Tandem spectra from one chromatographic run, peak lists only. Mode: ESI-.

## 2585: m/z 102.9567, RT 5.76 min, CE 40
| m/z | rel. int. |
|---|---|
| 59.0132 | 100 |
| 92.0857 | 6 |

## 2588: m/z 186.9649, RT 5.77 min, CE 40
| m/z | rel. int. |
|---|---|
| 60.9926 | 20 |
| 88.9877 | 100 |
| 103.1347 | 4 |
| 132.9181 | 6 |

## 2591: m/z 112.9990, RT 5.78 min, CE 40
| m/z | rel. int. |
|---|---|
| 68.9952 | 100 |

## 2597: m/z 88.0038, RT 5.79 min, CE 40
| m/z | rel. int. |
|---|---|
| 52.0367 | 4 |
| 55.8379 | 4 |
| 60.9924 | 100 |
| 64.1903 | 4 |
| 78.7002 | 5 |

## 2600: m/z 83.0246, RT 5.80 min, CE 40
| m/z | rel. int. |
|---|---|
| 66.4095 | 1 |
| 78.7854 | 2 |
| 83.0246 | 100 |

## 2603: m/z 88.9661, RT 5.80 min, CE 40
| m/z | rel. int. |
|---|---|
| 60.9924 | 100 |

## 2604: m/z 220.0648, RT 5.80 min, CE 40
| m/z | rel. int. |
|---|---|
| 76.9695 | 32 |
| 84.0450 | 12 |
| 94.9804 | 7 |
| 104.9648 | 9 |
| 118.9664 | 4 |
| 148.9547 | 100 |

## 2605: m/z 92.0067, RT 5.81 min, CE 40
| m/z | rel. int. |
|---|---|
| 62.9968 | 15 |
| 65.0139 | 100 |
| 72.9930 | 3 |

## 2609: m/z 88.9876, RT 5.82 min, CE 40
| m/z | rel. int. |
|---|---|
| 60.9924 | 100 |
| 88.9876 | 69 |

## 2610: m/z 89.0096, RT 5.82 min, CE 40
| m/z | rel. int. |
|---|---|
| 60.9924 | 100 |

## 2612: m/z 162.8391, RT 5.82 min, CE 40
| m/z | rel. int. |
|---|---|
| 72.9928 | 8 |
| 74.9822 | 6 |
| 92.0846 | 5 |
| 118.9930 | 37 |
| 162.8391 | 100 |

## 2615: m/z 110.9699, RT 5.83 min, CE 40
| m/z | rel. int. |
|---|---|
| 50.8962 | 77 |
| 65.9980 | 98 |
| 78.9590 | 90 |
| 108.0120 | 100 |

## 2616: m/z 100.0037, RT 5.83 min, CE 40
| m/z | rel. int. |
|---|---|
| 72.9925 | 100 |
| 100.0037 | 5 |

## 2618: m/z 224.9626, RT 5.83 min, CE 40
| m/z | rel. int. |
|---|---|
| 56.0533 | 9 |
| 59.0133 | 16 |
| 84.9904 | 42 |
| 88.9874 | 100 |
| 92.0860 | 10 |
| 121.0527 | 10 |
| 127.9100 | 10 |
| 197.9578 | 11 |

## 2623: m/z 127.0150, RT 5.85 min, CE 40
| m/z | rel. int. |
|---|---|
| 52.7504 | 53 |
| 82.9458 | 68 |
| 127.0154 | 100 |

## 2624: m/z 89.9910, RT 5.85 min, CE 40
| m/z | rel. int. |
|---|---|
| 60.9924 | 100 |
| 61.9958 | 4 |
| 89.9911 | 6 |

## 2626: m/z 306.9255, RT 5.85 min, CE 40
| m/z | rel. int. |
|---|---|
| 90.9710 | 31 |
| 144.9456 | 100 |
| 216.9305 | 12 |

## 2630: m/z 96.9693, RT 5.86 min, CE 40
| m/z | rel. int. |
|---|---|
| 78.9585 | 100 |
| 96.9691 | 17 |

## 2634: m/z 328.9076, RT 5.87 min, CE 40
| m/z | rel. int. |
|---|---|
| 59.4832 | 87 |
| 88.5113 | 100 |
| 238.9125 | 96 |
| 245.7715 | 88 |
| 326.8996 | 96 |

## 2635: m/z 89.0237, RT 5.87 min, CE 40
| m/z | rel. int. |
|---|---|
| 60.9924 | 100 |

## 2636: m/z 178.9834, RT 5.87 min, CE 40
| m/z | rel. int. |
|---|---|
| 60.9924 | 26 |
| 88.9878 | 100 |
| 90.9979 | 11 |
| 96.9885 | 3 |
| 134.9681 | 16 |
| 134.9883 | 9 |
| 150.9538 | 3 |

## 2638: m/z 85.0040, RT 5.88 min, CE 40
| m/z | rel. int. |
|---|---|
| 57.9927 | 6 |
| 85.0039 | 100 |

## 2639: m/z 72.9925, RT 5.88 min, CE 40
| m/z | rel. int. |
|---|---|
| 71.9822 | 1 |
| 72.9926 | 100 |

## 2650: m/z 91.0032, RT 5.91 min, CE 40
| m/z | rel. int. |
|---|---|
| 60.9926 | 71 |
| 61.9958 | 30 |
| 62.9968 | 100 |
| 72.9928 | 28 |

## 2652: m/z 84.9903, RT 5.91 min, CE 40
| m/z | rel. int. |
|---|---|
| 57.9928 | 100 |

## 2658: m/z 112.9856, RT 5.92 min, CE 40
| m/z | rel. int. |
|---|---|
| 68.9952 | 100 |
| 112.9855 | 4 |

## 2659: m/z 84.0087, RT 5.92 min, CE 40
| m/z | rel. int. |
|---|---|
| 77.8356 | 100 |

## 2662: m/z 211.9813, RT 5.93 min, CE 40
| m/z | rel. int. |
|---|---|
| 52.6242 | 10 |
| 64.4049 | 8 |
| 72.9926 | 100 |
| 73.7274 | 10 |
| 92.0820 | 15 |
| 96.7266 | 12 |
| 108.3288 | 10 |
| 110.0142 | 10 |
| 122.5854 | 10 |

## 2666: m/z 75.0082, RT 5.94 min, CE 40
| m/z | rel. int. |
|---|---|
| 51.2914 | 1 |
| 55.8490 | 1 |
| 59.1626 | 1 |
| 72.9925 | 7 |
| 75.0083 | 100 |

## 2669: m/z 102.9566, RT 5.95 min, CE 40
| m/z | rel. int. |
|---|---|
| 59.0132 | 100 |

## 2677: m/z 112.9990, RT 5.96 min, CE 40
| m/z | rel. int. |
|---|---|
| 68.9952 | 100 |

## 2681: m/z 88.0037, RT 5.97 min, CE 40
| m/z | rel. int. |
|---|---|
| 60.9924 | 100 |
| 88.0037 | 6 |

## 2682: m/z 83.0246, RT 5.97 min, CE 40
| m/z | rel. int. |
|---|---|
| 69.0268 | 1 |
| 83.0246 | 100 |

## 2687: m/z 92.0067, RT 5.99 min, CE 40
| m/z | rel. int. |
|---|---|
| 60.9925 | 5 |
| 62.9967 | 5 |
| 65.0138 | 100 |

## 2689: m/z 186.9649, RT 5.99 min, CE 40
| m/z | rel. int. |
|---|---|
| 60.9924 | 26 |
| 88.9876 | 100 |
| 98.0240 | 5 |
| 186.9617 | 6 |

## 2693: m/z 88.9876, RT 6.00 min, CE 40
| m/z | rel. int. |
|---|---|
| 60.9924 | 100 |
| 88.9876 | 69 |

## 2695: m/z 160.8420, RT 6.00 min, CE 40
| m/z | rel. int. |
|---|---|
| 58.9825 | 3 |
| 59.0132 | 4 |
| 71.0498 | 3 |
| 72.9926 | 4 |
| 73.0289 | 5 |
| 83.0136 | 4 |
| 92.0853 | 3 |
| 100.9636 | 3 |
| 103.9200 | 5 |
| 106.9438 | 4 |
| 154.0226 | 3 |
| 160.8423 | 100 |

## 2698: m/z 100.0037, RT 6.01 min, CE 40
| m/z | rel. int. |
|---|---|
| 72.9925 | 100 |
| 100.0037 | 5 |

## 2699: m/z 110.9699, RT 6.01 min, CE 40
| m/z | rel. int. |
|---|---|
| 65.9982 | 81 |
| 68.0136 | 73 |
| 78.9583 | 81 |
| 92.0818 | 54 |
| 92.0858 | 54 |
| 110.9699 | 100 |

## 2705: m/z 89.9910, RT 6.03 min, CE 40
| m/z | rel. int. |
|---|---|
| 60.9924 | 100 |
| 61.9959 | 4 |
| 89.9911 | 5 |

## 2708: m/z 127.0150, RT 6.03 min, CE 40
| m/z | rel. int. |
|---|---|
| 52.3877 | 93 |
| 55.8190 | 97 |
| 85.4902 | 91 |
| 107.3886 | 91 |
| 109.4564 | 92 |
| 124.6193 | 100 |

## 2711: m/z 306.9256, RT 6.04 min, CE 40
| m/z | rel. int. |
|---|---|
| 90.9710 | 29 |
| 144.9456 | 100 |
| 216.9306 | 14 |

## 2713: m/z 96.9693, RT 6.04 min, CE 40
| m/z | rel. int. |
|---|---|
| 78.9585 | 100 |
| 96.9691 | 17 |

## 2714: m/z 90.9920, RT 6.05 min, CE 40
| m/z | rel. int. |
|---|---|
| 60.9925 | 84 |
| 61.9961 | 33 |
| 62.9967 | 100 |
| 65.0140 | 38 |
| 65.0172 | 17 |
| 72.9923 | 79 |
| 75.9332 | 18 |
| 90.9921 | 98 |

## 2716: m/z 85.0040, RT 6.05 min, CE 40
| m/z | rel. int. |
|---|---|
| 57.9927 | 6 |
| 85.0039 | 100 |

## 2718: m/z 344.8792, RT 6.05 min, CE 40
| m/z | rel. int. |
|---|---|
| 68.7799 | 67 |
| 71.6471 | 64 |
| 83.6869 | 64 |
| 114.9122 | 71 |
| 116.2952 | 69 |
| 160.9185 | 100 |
| 169.2699 | 63 |
| 181.4353 | 70 |
| 299.5314 | 63 |

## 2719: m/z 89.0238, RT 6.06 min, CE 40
| m/z | rel. int. |
|---|---|
| 60.9924 | 100 |

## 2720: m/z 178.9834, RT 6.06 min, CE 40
| m/z | rel. int. |
|---|---|
| 59.0133 | 9 |
| 60.9925 | 31 |
| 88.9876 | 100 |
| 90.9980 | 15 |
| 96.9884 | 4 |
| 122.9590 | 4 |
| 134.9680 | 24 |
| 134.9882 | 11 |
| 150.9538 | 5 |

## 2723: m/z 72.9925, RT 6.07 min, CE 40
| m/z | rel. int. |
|---|---|
| 72.9926 | 100 |

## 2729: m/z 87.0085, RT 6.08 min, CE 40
| m/z | rel. int. |
|---|---|
| 59.0131 | 4 |
| 87.0083 | 100 |

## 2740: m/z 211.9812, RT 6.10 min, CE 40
| m/z | rel. int. |
|---|---|
| 72.9926 | 100 |
| 88.9880 | 15 |
| 92.0846 | 11 |
| 100.0037 | 12 |

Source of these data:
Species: Canis lupus familiaris
Mass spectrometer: Thermo Q Exactive Orbitrap
Material: serum
This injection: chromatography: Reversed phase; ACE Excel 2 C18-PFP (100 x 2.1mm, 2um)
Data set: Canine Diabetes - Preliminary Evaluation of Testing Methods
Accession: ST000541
